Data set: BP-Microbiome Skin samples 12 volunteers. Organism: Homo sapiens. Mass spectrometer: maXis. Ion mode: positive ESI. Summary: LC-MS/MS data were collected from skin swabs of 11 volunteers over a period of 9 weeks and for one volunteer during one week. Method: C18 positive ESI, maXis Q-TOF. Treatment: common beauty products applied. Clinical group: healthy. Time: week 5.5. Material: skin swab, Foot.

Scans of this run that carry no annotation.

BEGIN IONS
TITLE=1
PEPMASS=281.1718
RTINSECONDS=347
125.096 288
139.073 803
140.854 325
193.002 398
207.149 343
225.089 490
238.100 306
239.101 325
277.139 319
281.175 999
END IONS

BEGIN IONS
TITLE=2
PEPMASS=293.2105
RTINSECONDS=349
135.947 522
137.095 549
151.108 999
160.122 459
207.138 504
231.121 432
234.080 459
246.910 585
253.229 414
293.213 936
END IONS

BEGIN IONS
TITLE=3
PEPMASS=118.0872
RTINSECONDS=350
106.135 192
118.086 999
END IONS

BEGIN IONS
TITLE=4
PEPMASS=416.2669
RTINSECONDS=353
113.062 226
115.083 373
128.113 311
133.067 226
213.907 280
248.167 231
299.161 262
319.284 999
320.289 449
321.668 266
END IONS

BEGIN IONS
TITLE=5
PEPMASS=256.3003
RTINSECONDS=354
111.120 181
125.136 154
126.096 162
135.114 135
139.111 151
201.176 132
237.040 129
237.913 143
239.175 176
256.300 999
END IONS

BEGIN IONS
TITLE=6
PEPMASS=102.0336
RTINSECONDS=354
88.029 999
97.031 811
END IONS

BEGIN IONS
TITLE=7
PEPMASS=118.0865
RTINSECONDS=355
98.908 240
118.087 999
END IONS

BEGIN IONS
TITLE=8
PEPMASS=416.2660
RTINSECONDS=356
141.087 325
151.092 593
240.986 337
301.207 354
316.190 343
319.284 999
357.149 505
357.280 337
372.660 331
396.360 488
END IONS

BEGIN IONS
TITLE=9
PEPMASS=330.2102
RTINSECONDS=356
91.055 454
119.052 419
125.091 405
149.058 999
185.024 496
207.035 552
285.136 405
303.915 384
313.178 398
313.192 580
END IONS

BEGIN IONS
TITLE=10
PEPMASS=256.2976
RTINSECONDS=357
95.084 308
97.068 211
124.044 215
138.135 238
140.149 176
163.076 234
163.145 180
229.209 168
240.015 168
256.299 999
END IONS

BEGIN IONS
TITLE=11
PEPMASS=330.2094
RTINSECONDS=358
91.057 780
120.026 698
132.983 821
137.130 862
147.089 848
155.133 698
249.265 780
253.216 671
286.097 657
305.153 999
END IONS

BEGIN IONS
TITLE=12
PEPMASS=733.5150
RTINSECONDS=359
221.152 408
274.291 354
296.292 446
363.338 365
380.329 344
421.341 999
422.343 698
525.286 408
542.339 354
566.301 349
END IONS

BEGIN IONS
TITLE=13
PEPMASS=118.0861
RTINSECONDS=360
107.999 101
118.086 999
END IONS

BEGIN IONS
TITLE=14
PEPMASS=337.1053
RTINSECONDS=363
99.088 434
161.129 377
246.239 516
257.080 459
296.126 311
301.227 516
320.190 450
320.318 442
335.170 270
337.110 999
END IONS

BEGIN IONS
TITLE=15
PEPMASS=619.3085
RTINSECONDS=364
115.075 308
142.098 336
195.054 336
283.919 327
291.027 322
321.126 284
351.215 298
471.334 341
585.320 265
619.309 999
END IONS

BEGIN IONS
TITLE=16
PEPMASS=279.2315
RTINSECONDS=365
95.086 565
97.099 449
109.103 449
123.120 405
137.136 384
151.145 384
163.114 434
191.142 948
209.148 398
279.234 999
END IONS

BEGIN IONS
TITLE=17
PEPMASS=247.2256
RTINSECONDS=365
76.907 287
85.101 229
89.026 191
107.073 999
185.187 292
188.085 319
219.108 335
219.149 122
247.226 165
END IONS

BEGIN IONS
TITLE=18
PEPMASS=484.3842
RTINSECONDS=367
89.063 408
133.086 315
141.116 230
177.116 294
242.872 213
408.332 239
422.423 236
467.355 999
468.359 285
484.384 288
END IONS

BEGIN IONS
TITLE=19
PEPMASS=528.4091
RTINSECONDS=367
133.089 362
177.111 370
221.176 284
313.171 284
413.193 327
508.249 435
511.390 517
512.387 538
526.293 370
528.417 999
END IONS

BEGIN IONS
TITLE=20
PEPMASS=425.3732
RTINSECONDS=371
109.100 171
189.116 179
209.151 159
322.310 999
323.312 377
345.227 208
352.218 152
410.738 162
423.204 145
425.368 649
END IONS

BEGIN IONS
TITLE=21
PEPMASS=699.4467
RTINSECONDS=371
167.101 203
175.094 191
391.293 194
404.253 248
407.256 209
489.340 215
496.100 206
502.248 194
600.462 215
699.445 999
END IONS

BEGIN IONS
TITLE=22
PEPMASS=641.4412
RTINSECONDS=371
149.140 759
251.180 563
319.223 533
397.221 518
561.392 511
575.807 541
605.402 586
606.418 623
623.427 999
624.432 616
END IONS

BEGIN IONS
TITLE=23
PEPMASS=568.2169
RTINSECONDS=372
99.084 144
117.955 147
149.060 999
193.086 506
195.095 113
228.199 115
341.103 231
347.247 113
394.157 130
551.201 159
END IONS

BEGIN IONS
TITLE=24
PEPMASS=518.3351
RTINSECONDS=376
133.083 200
227.125 198
239.150 189
257.183 135
371.169 152
421.353 469
421.427 159
422.351 248
438.383 999
439.385 289
END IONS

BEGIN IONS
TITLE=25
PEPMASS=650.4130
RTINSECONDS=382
89.058 327
113.096 211
133.085 330
188.113 182
227.234 359
455.309 179
490.180 199
553.430 290
570.459 899
571.455 999
END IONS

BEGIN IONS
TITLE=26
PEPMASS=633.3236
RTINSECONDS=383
102.066 64
116.073 70
133.090 122
227.065 70
256.173 94
343.243 68
513.369 187
517.292 71
629.392 67
633.326 999
END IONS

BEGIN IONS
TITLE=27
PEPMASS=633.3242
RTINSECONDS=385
117.090 59
183.139 70
239.078 65
456.761 61
474.251 64
513.370 122
514.377 74
540.830 71
562.843 67
633.323 999
END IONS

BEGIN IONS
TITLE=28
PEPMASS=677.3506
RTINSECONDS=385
133.088 115
177.111 110
433.382 104
557.406 104
575.425 129
577.423 165
669.941 115
670.433 144
674.497 181
677.350 999
END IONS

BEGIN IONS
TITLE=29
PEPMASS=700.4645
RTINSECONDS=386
89.061 360
133.086 199
177.112 231
255.241 149
344.221 156
352.744 149
619.432 307
691.949 321
692.458 303
700.462 999
END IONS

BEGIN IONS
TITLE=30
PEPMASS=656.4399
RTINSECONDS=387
89.058 307
102.086 217
133.086 222
247.207 208
291.232 213
575.408 394
576.414 217
647.919 475
648.930 317
656.445 999
END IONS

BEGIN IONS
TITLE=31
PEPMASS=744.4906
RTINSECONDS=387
172.996 693
190.138 999
228.197 652
263.153 662
309.289 632
371.156 632
395.203 662
401.974 693
663.470 785
710.381 632
END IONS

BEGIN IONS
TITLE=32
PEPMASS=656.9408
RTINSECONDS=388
124.082 291
227.199 350
227.230 287
247.207 716
330.730 287
553.436 291
561.398 649
575.409 654
648.433 366
656.941 999
END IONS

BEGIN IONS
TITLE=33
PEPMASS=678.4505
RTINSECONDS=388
124.082 587
127.168 690
134.089 650
177.116 634
288.151 840
458.322 626
557.403 999
597.458 610
675.505 642
678.458 714
END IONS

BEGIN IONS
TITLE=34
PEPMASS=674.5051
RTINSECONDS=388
102.068 214
123.116 191
131.071 205
147.076 191
247.212 272
265.176 208
557.413 216
575.408 999
576.410 394
577.427 319
END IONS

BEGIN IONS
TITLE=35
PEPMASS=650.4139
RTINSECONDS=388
161.112 258
184.073 402
239.153 273
322.242 246
365.138 250
536.305 246
553.434 449
570.455 999
571.463 589
575.404 258
END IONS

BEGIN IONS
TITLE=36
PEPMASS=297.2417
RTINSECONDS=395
92.987 345
95.087 412
121.097 418
135.114 357
149.126 363
183.138 999
251.236 617
252.249 400
279.252 442
279.285 369
END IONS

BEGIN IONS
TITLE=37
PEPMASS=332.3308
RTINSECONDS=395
113.077 374
149.062 226
149.068 400
223.131 245
240.274 593
252.211 490
262.921 264
295.186 297
315.261 316
332.335 999
END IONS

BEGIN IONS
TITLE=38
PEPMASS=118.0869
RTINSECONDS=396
85.244 169
118.087 999
END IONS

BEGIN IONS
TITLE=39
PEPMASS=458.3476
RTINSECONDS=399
165.090 611
232.150 513
291.231 690
315.180 565
316.180 999
433.193 598
441.328 677
442.326 552
456.205 572
458.353 592
END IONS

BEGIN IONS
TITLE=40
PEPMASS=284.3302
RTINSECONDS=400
97.097 86
109.111 106
164.151 72
165.167 64
167.140 43
195.173 70
202.984 45
231.127 41
235.143 82
284.329 999
END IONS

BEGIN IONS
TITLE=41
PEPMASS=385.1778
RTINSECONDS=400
93.060 98
119.084 110
172.022 108
175.147 105
179.150 130
342.238 120
343.328 105
366.279 98
367.326 123
385.176 999
END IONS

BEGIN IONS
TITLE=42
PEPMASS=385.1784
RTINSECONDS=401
106.978 264
137.139 288
189.122 219
270.920 264
281.268 199
310.318 337
363.188 252
366.199 203
383.296 219
385.177 999
END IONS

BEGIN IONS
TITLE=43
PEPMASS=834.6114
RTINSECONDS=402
87.046 299
157.087 327
166.090 341
177.111 516
183.112 350
221.108 304
267.131 290
330.249 396
366.983 424
834.606 999
END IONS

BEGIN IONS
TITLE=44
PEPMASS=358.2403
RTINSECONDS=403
134.969 873
139.074 696
161.132 999
163.075 645
171.007 569
277.216 569
325.258 582
330.893 632
338.900 569
341.217 632
END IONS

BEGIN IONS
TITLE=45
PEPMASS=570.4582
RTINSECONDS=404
89.060 262
140.067 171
221.131 165
299.302 236
321.244 177
360.255 177
371.223 192
553.435 398
554.434 239
570.456 999
END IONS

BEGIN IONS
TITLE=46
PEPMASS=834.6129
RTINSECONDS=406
101.060 387
133.085 494
137.093 333
153.097 360
178.119 365
227.203 387
243.179 387
419.283 344
420.868 328
834.613 999
END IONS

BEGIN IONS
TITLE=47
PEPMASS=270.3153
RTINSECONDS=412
98.985 433
119.087 337
137.102 70
186.895 38
202.967 216
270.319 999
END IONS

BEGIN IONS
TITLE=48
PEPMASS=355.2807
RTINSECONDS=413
90.978 237
213.146 255
245.077 203
295.339 180
297.239 225
303.191 207
321.272 180
334.293 222
339.351 274
355.281 999
END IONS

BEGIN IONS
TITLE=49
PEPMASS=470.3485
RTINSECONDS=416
134.090 544
189.129 861
231.193 593
232.131 934
362.217 747
370.732 999
373.213 885
437.310 544
461.840 812
462.844 894
END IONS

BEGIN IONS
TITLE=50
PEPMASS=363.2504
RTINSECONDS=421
85.066 132
147.115 117
186.222 100
203.180 132
267.180 184
325.918 110
332.203 121
347.288 97
347.317 117
363.249 999
END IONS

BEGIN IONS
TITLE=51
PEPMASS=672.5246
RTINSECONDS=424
102.068 176
115.112 183
173.153 282
188.103 203
231.200 256
240.233 191
258.143 193
270.148 191
655.499 210
672.528 999
END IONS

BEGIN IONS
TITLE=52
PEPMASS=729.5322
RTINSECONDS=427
89.061 999
133.086 508
166.088 677
175.099 822
225.113 491
243.126 572
249.032 500
284.314 475
317.203 508
484.309 524
END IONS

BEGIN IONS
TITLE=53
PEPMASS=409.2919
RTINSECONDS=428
85.099 82
89.060 108
196.130 118
211.825 80
329.257 80
367.966 84
378.350 99
391.344 145
407.268 111
409.292 999
END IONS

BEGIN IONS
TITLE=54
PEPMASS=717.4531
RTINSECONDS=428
128.075 179
190.116 185
201.133 222
227.126 194
237.193 191
478.778 188
505.192 182
547.317 191
715.455 179
717.455 999
END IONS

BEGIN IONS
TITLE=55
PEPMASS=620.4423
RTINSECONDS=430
149.058 292
150.062 120
317.207 135
377.140 112
406.827 120
413.984 106
577.153 131
618.115 133
618.414 195
620.442 999
END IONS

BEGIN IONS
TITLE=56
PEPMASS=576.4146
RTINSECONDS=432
149.064 325
150.062 316
177.107 218
397.345 717
479.392 552
496.429 233
496.513 224
524.602 208
574.386 208
576.411 999
END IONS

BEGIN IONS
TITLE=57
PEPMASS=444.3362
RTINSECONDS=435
95.088 174
107.083 194
116.032 167
159.069 194
269.078 187
298.872 174
330.827 170
396.754 187
441.824 221
444.335 999
END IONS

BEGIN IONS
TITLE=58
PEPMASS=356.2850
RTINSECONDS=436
97.050 178
113.075 169
221.767 175
226.957 166
229.155 211
242.993 172
253.064 153
288.921 178
331.305 178
356.283 999
END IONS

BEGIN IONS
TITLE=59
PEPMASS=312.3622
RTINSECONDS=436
83.088 51
89.904 43
98.067 57
100.943 50
165.167 54
191.178 45
199.162 45
229.013 61
244.756 40
312.361 999
END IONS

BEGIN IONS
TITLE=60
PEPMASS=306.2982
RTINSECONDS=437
80.951 346
89.061 330
107.072 443
108.073 999
125.085 628
180.798 322
207.206 370
227.242 338
265.130 508
289.273 926
END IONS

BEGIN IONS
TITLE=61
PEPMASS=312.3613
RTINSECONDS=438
120.988 22
126.132 26
163.114 31
225.164 22
249.026 28
252.874 22
265.085 25
280.735 31
304.927 29
312.362 999
END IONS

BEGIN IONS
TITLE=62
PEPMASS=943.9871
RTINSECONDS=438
133.086 651
175.097 495
227.207 541
384.160 568
446.264 614
480.196 568
482.137 614
581.262 513
700.680 495
943.988 999
END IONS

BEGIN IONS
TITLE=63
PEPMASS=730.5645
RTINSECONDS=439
109.102 193
115.113 201
173.151 403
175.129 199
204.159 267
315.229 179
511.098 196
700.354 182
713.282 213
730.566 999
END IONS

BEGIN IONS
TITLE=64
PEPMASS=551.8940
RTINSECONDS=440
117.092 999
143.078 925
175.137 896
211.134 896
300.228 999
331.739 867
360.266 881
474.806 955
517.419 999
543.909 970
END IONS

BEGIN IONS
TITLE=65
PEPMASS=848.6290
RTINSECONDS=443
89.061 338
95.050 126
133.085 338
135.100 144
175.131 144
177.119 313
239.147 157
311.290 144
832.618 138
848.627 999
END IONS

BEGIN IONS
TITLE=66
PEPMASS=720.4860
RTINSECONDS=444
149.060 624
227.224 615
231.115 615
278.727 586
300.187 730
385.245 682
463.246 720
656.518 663
716.785 624
720.490 999
END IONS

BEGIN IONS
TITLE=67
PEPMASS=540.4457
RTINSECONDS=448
89.059 265
195.134 297
327.195 406
360.247 360
385.299 274
479.296 329
485.272 265
497.341 297
523.425 511
540.454 999
END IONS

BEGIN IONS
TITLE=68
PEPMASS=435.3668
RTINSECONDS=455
89.060 619
133.085 999
134.092 333
184.932 323
238.913 317
239.143 536
240.154 952
247.160 317
381.368 338
435.360 853
END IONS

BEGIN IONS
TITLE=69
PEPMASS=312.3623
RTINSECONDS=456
107.968 82
185.049 91
261.328 154
310.279 85
310.665 28
312.362 999
END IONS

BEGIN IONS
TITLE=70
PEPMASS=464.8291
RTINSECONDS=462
89.067 479
91.076 495
133.085 999
166.095 731
183.150 487
199.126 731
221.145 495
243.039 528
315.229 975
344.378 512
END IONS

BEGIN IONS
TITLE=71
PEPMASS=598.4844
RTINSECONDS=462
135.114 660
179.070 559
270.714 586
405.213 550
449.192 706
527.244 770
549.888 559
579.332 999
580.328 917
596.388 678
END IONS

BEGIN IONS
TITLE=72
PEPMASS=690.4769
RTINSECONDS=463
149.061 665
150.061 398
175.152 263
221.134 283
225.892 235
313.288 231
353.214 271
474.802 334
585.849 231
690.482 999
END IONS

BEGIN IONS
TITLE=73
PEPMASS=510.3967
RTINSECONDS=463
133.082 517
138.898 525
145.104 542
177.113 568
193.123 534
283.181 525
336.088 568
493.413 758
508.587 568
510.401 999
END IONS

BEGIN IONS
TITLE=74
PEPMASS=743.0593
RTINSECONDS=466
115.112 999
117.090 757
173.153 810
175.132 287
233.176 561
245.771 265
289.238 306
357.791 302
405.311 249
740.453 331
END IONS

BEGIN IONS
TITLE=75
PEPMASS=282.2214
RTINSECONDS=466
108.015 94
134.099 150
148.939 56
153.146 29
210.127 81
211.132 60
214.914 60
225.224 37
265.143 73
282.220 999
END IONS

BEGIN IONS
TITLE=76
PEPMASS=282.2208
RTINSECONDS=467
132.985 56
134.098 144
146.939 65
163.149 55
168.040 56
211.134 53
222.247 61
224.142 56
244.862 58
282.221 999
END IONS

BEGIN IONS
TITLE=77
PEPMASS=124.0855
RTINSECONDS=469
124.086 999
124.155 180
END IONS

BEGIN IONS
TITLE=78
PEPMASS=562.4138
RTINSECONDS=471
117.093 373
127.125 313
150.069 308
200.976 313
233.181 318
423.332 467
425.333 333
467.410 333
559.411 999
560.418 775
END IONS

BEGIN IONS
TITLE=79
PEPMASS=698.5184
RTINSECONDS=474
165.128 455
213.149 359
227.125 367
230.149 279
277.214 520
278.217 370
351.254 364
352.258 320
369.263 476
698.524 999
END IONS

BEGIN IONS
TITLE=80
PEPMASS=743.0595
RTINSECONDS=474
81.032 209
115.112 734
117.092 273
173.152 999
175.134 203
185.135 183
231.193 258
233.178 183
327.751 291
447.290 181
END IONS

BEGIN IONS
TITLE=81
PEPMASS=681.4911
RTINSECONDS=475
117.090 385
193.159 374
277.212 999
295.229 502
351.276 463
369.263 686
520.403 391
663.488 514
664.470 363
678.428 391
END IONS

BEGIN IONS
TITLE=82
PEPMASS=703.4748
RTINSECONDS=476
185.114 200
305.236 189
351.252 212
355.293 200
386.330 181
391.252 384
700.520 212
700.553 215
701.454 237
703.475 999
END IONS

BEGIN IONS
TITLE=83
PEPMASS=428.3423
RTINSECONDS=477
147.110 426
158.962 233
243.201 207
339.313 254
359.093 220
383.386 250
384.355 198
393.344 215
411.302 189
428.340 999
END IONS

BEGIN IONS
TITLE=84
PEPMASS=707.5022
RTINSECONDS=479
185.135 97
214.154 110
232.092 92
248.760 92
353.231 133
354.216 94
704.480 117
705.156 89
705.474 206
707.502 999
END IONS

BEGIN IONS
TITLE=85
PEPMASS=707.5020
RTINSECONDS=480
89.056 286
101.075 377
185.127 345
267.135 277
297.191 300
353.224 327
535.338 272
704.476 554
705.496 327
707.504 999
END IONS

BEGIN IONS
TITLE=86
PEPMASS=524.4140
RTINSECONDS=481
89.057 234
232.131 238
285.283 254
340.846 234
351.222 342
479.391 430
507.439 327
521.345 588
522.339 738
524.419 999
END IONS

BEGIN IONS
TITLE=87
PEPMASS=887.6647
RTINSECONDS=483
115.111 695
155.145 244
173.153 999
227.203 301
231.193 408
232.202 265
269.717 261
283.269 251
301.221 236
357.276 233
END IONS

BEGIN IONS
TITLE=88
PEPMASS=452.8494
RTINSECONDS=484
81.033 277
115.112 999
117.089 479
173.154 955
175.131 605
191.171 236
231.196 485
233.179 236
291.216 259
349.255 224
END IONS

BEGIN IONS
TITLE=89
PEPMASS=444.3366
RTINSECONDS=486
109.103 342
111.084 342
117.090 999
118.091 283
176.140 347
179.067 422
233.173 556
295.945 310
368.802 283
426.347 358
END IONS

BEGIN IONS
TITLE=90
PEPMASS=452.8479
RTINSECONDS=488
102.097 266
110.104 293
115.075 262
115.111 999
117.090 298
120.060 355
174.161 306
214.157 528
233.175 631
450.325 409
END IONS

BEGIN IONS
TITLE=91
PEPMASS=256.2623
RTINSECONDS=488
195.095 123
226.128 328
251.922 688
256.259 999
END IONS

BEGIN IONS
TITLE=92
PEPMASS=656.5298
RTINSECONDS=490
89.071 999
109.102 734
161.142 670
226.945 784
233.199 834
329.246 696
357.381 772
537.336 746
538.623 708
654.431 734
END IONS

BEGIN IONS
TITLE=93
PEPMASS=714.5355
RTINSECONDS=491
111.147 293
133.087 271
291.278 338
352.807 275
520.426 311
522.396 306
606.531 266
648.612 311
695.031 266
714.529 999
END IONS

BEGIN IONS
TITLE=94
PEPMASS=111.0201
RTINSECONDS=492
92.945 640
100.867 696
106.017 999
END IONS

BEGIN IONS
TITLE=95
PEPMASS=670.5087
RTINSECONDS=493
117.090 284
141.163 254
175.131 258
223.865 293
303.700 297
399.936 245
528.401 271
667.989 448
668.985 250
670.513 999
END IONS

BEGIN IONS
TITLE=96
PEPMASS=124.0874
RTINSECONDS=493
123.092 232
124.040 376
124.086 999
END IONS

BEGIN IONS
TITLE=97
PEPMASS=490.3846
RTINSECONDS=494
116.122 548
125.096 540
140.069 500
143.071 532
175.127 999
212.175 588
231.199 500
261.206 540
424.342 572
484.840 540
END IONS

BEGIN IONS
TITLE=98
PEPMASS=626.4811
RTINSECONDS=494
109.100 250
133.082 235
169.200 302
239.150 220
437.206 224
577.650 291
578.295 216
609.506 224
624.329 239
626.484 999
END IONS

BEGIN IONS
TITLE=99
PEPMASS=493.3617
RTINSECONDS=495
115.112 760
117.091 721
157.110 263
173.153 999
174.155 348
185.133 495
231.195 367
243.176 351
272.199 431
484.349 379
END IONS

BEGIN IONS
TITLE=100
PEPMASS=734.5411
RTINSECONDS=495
117.092 547
159.137 329
166.131 300
173.153 999
174.204 312
175.133 423
269.202 341
337.105 300
390.271 329
432.307 267
END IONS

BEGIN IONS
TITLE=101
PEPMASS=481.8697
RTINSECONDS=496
105.926 271
115.111 999
117.091 409
149.059 444
173.154 469
175.133 759
231.192 345
233.172 456
291.223 450
463.394 517
END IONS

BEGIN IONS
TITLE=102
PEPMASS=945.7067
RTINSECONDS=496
115.112 906
116.112 325
169.086 349
173.154 999
191.164 520
231.242 335
289.243 353
421.245 455
943.990 525
945.706 339
END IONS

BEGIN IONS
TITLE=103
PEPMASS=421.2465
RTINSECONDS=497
133.084 106
180.999 129
196.998 349
197.996 108
215.012 191
309.124 401
310.127 141
380.352 116
401.333 100
421.248 999
END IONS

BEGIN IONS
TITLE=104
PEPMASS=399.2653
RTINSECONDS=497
175.015 999
175.055 59
176.018 148
193.024 49
193.052 54
194.025 48
207.020 53
325.322 48
386.279 53
397.340 114
END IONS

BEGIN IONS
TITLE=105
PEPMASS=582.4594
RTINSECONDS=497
109.063 278
166.088 433
177.118 371
311.313 345
316.289 283
378.826 402
403.330 278
574.038 340
580.333 505
582.464 999
END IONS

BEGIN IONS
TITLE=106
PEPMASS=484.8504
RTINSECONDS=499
99.079 270
115.112 655
117.091 696
135.103 249
173.154 999
175.131 529
185.132 295
214.156 508
231.198 485
349.254 290
END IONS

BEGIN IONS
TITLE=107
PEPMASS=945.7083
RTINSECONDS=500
101.096 236
115.112 683
117.090 360
173.153 999
174.155 261
175.135 239
191.163 232
231.195 743
307.244 232
945.716 389
END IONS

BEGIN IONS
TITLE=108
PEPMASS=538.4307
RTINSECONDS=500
133.083 575
177.110 999
217.194 585
260.852 525
330.235 737
350.831 565
359.037 555
403.810 535
493.403 797
532.936 626
END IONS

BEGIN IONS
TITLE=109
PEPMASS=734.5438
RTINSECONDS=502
89.063 391
90.978 367
115.112 507
173.154 472
174.160 387
175.135 999
177.120 427
231.212 346
233.173 487
407.296 391
END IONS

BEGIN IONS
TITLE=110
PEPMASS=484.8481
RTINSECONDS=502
115.109 900
117.091 862
173.155 999
174.158 442
175.131 694
185.136 564
231.190 511
243.170 496
407.313 557
427.296 458
END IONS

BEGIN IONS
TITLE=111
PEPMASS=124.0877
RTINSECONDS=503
108.534 225
124.086 999
END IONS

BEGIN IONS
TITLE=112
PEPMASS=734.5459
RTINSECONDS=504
117.090 618
131.064 357
173.157 999
177.139 442
203.069 388
261.212 357
331.244 388
367.269 369
524.388 448
714.908 357
END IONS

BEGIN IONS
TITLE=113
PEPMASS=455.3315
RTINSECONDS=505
177.112 639
183.099 702
185.116 522
186.146 567
203.086 513
226.954 513
262.921 531
354.815 621
416.228 540
455.336 999
END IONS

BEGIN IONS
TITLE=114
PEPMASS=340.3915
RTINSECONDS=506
125.082 370
129.988 215
139.148 269
298.051 328
313.006 32
340.392 999
END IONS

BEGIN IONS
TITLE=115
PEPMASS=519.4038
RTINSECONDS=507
101.095 206
115.112 999
116.120 185
117.089 487
173.152 879
175.134 297
231.192 262
309.222 174
510.884 162
511.894 165
END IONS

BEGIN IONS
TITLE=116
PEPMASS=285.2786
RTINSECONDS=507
115.073 350
115.867 357
129.094 306
211.110 394
228.896 277
240.230 139
243.225 262
247.247 343
267.199 299
285.283 999
END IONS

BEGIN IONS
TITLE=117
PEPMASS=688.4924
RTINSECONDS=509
89.059 485
101.097 500
117.093 680
171.106 500
189.116 478
391.267 738
396.228 470
639.802 492
653.453 579
688.488 999
END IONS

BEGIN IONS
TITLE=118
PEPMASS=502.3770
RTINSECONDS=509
93.068 277
115.077 317
115.112 999
117.093 840
158.128 330
173.154 612
175.134 493
285.821 255
368.271 264
500.396 334
END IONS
